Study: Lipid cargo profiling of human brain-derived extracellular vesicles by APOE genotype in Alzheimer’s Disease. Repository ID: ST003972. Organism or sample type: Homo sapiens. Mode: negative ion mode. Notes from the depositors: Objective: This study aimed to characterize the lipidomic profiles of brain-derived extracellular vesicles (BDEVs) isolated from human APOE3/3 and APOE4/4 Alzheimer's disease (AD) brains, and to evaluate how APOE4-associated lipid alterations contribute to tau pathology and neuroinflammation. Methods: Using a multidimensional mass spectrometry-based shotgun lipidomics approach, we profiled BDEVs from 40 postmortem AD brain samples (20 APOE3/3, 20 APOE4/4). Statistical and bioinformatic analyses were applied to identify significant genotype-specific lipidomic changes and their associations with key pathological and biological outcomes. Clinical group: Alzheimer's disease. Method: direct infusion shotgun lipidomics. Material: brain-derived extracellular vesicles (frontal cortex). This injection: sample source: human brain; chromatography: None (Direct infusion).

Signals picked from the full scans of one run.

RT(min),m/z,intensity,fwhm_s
1.84,749.533,6.2e4,23
1.84,859.523,5.7e4,8
1.84,608.358,5.2e4,15
1.87,756.557,5.7e4,6
1.87,830.557,5.3e4,32
1.88,736.489,5.8e4,17
1.88,806.573,5.4e4,14
1.90,792.939,5.6e4,12
1.94,711.983,5.3e4,15
1.96,901.630,5.8e4,37
1.99,808.529,8.4e4,6
1.99,788.585,5.6e4,11
2.00,692.945,7.7e4,10
2.00,899.513,6.6e4,3
2.00,992.926,6.4e4,20
2.00,918.544,6.3e4,5
2.00,662.369,6.2e4,4
2.00,742.942,6.0e4,19
2.00,909.643,5.8e4,7
2.00,583.289,5.8e4,23
2.00,874.583,5.7e4,4
2.05,749.534,6.0e4,5
2.08,568.971,1.3e5,4
2.08,868.953,6.6e4,14
2.11,793.560,5.3e4,12
2.15,609.951,6.4e4,8
2.15,559.954,7.4e4,16
2.15,875.660,6.2e4,52
2.15,676.385,5.6e4,33
2.15,648.390,5.2e4,4
2.16,746.512,5.4e4,61
2.16,740.014,5.3e4,17
2.17,626.530,5.2e4,11
2.18,849.664,7.9e4,5
2.18,798.554,7.2e4,85
2.18,592.951,6.1e4,14
2.18,692.945,5.1e4,7
2.19,826.562,7.4e4,12
2.19,830.556,5.9e4,26
2.19,838.525,5.3e4,3
2.19,764.560,5.1e4,40
2.22,654.364,7.0e4,43
2.22,745.560,6.2e4,29
2.22,850.649,5.6e4,11
2.22,727.530,5.1e4,6
2.22,804.543,4.0e5,2
2.22,888.568,2.1e5,28
2.22,918.668,2.0e5,6
2.22,850.526,1.9e5,2
2.22,901.549,1.5e5,7
2.22,917.544,1.3e5,3
2.22,776.559,1.3e5,9
2.22,826.563,1.1e5,5
2.22,696.375,9.8e4,29
2.22,870.516,9.3e4,19
2.22,728.526,9.2e4,8
2.22,692.380,8.9e4,6
2.22,867.524,8.9e4,14
2.22,678.400,8.7e4,30
2.22,901.630,8.6e4,4
2.22,903.610,8.4e4,16
2.22,731.489,8.0e4,46
2.22,805.505,8.0e4,27
2.22,865.505,7.8e4,76
2.22,881.502,7.7e4,28
2.22,581.330,7.7e4,3
2.22,816.506,7.7e4,5
2.22,807.504,7.7e4,40
2.22,749.533,7.3e4,10
2.22,930.502,7.1e4,12
2.22,788.509,6.9e4,24
2.22,965.563,6.9e4,36
2.22,947.517,6.8e4,39
2.22,599.322,6.8e4,39
2.22,783.540,6.8e4,5
2.22,694.360,6.6e4,7
2.22,950.535,6.6e4,28
2.22,909.644,6.6e4,15
2.22,678.437,6.5e4,35
2.22,637.356,6.5e4,46
2.22,662.369,6.4e4,24
2.22,858.625,6.3e4,11
2.22,756.557,6.3e4,13
2.22,779.545,6.1e4,11
2.22,935.551,5.9e4,6
2.22,622.337,5.9e4,14
2.22,583.289,5.8e4,29
2.22,588.332,5.7e4,21
2.22,706.396,5.7e4,8
2.22,652.385,5.6e4,32
2.22,763.513,5.5e4,9
2.22,848.657,5.2e4,4
2.23,872.533,8.2e4,21
2.23,678.364,7.6e4,20
2.23,899.513,7.1e4,39
2.23,721.505,7.0e4,28
2.23,606.379,5.9e4,12
2.23,894.550,5.7e4,4
2.23,620.358,5.6e4,91
2.26,856.500,9.5e4,19
